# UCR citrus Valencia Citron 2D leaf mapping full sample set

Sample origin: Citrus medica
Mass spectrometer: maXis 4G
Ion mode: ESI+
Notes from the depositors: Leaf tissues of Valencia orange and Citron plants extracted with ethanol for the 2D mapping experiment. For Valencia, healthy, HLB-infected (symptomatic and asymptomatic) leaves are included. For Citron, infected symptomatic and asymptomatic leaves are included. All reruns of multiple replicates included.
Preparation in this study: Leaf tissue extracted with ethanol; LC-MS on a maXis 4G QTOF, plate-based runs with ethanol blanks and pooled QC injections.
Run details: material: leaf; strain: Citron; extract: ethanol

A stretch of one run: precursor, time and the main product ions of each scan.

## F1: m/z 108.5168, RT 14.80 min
80.939:2 86.006:4 87.003:100 87.024:2 88.005:3 95.016:6 96.010:48 97.027:14 98.012:7 99.010:2 99.955:2 104.016:4 105.012:6 106.034:10

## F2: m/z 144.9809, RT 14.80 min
84.959:41 97.990:8 102.969:10 112.990:3 114.950:2 116.019:4 116.974:3 120.975:2 121.966:100 122.017:6 123.961:5 125.958:4 125.985:3 126.951:2 128.949:4 130.968:3 131.891:2 131.927:3 131.960:18 132.957:3 134.003:2 144.980:32

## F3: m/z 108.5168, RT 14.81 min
77.001:2 77.999:3 79.000:3 79.017:3 86.005:15 87.004:100 87.037:3 89.963:2 90.948:2 95.013:2 96.009:37 97.027:18 97.992:2 98.013:6 99.016:3 99.947:3 105.014:9 106.032:11

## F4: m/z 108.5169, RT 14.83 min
77.997:12 86.014:5 87.003:94 87.046:6 87.065:2 95.014:4 95.029:3 96.008:100 96.075:2 97.012:9 97.027:22 97.989:8 98.017:11 99.011:3 99.948:13 105.016:10 106.031:15

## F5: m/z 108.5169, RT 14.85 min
77.997:8 86.005:34 87.003:100 88.932:6 90.950:4 92.082:7 96.010:29 97.029:16 98.011:4 105.013:10 106.034:15

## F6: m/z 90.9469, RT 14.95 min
74.975:7 78.998:24 79.016:12 87.003:100 87.096:9 88.004:76 90.949:11

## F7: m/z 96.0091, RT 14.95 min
77.998:13 79.002:2 84.943:2 86.010:2 86.967:2 87.004:100 88.001:6 89.001:5 89.940:2 90.948:4 91.999:4 96.009:44

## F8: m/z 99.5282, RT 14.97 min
77.998:14 79.000:1 79.993:2 81.932:1 82.996:3 85.006:2 86.007:6 87.004:100 88.006:2 88.956:1 89.000:2 90.948:11 94.010:2 95.011:3 95.936:1 96.009:34 97.009:11 97.951:1 98.007:5

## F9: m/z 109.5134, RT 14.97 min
77.999:11 81.937:2 86.004:5 87.003:100 88.003:6 90.955:3 95.009:3 96.008:39 97.004:5 97.123:2 97.952:2 99.947:30 100.942:4 101.956:3 106.015:4 106.964:3

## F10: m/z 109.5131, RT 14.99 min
77.998:19 81.937:4 82.938:2 86.010:4 87.003:100 87.067:5 90.947:23 95.010:7 96.010:51 97.009:23 98.013:8 98.951:3 99.011:11 99.947:13 100.941:4 105.013:3

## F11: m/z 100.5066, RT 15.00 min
77.999:22 79.019:7 87.003:100 87.063:3 87.123:6 89.942:10 90.947:27 96.011:12 97.017:7

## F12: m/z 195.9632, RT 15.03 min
88.951:6 88.968:6 90.948:30 111.983:28 114.950:8 118.941:37 129.990:13 130.960:12 131.972:6 132.959:45 135.948:6 142.954:25 150.967:53 153.006:7 155.973:64 167.983:6 171.962:8 171.987:6 173.986:100 174.990:9 178.961:7 184.959:6
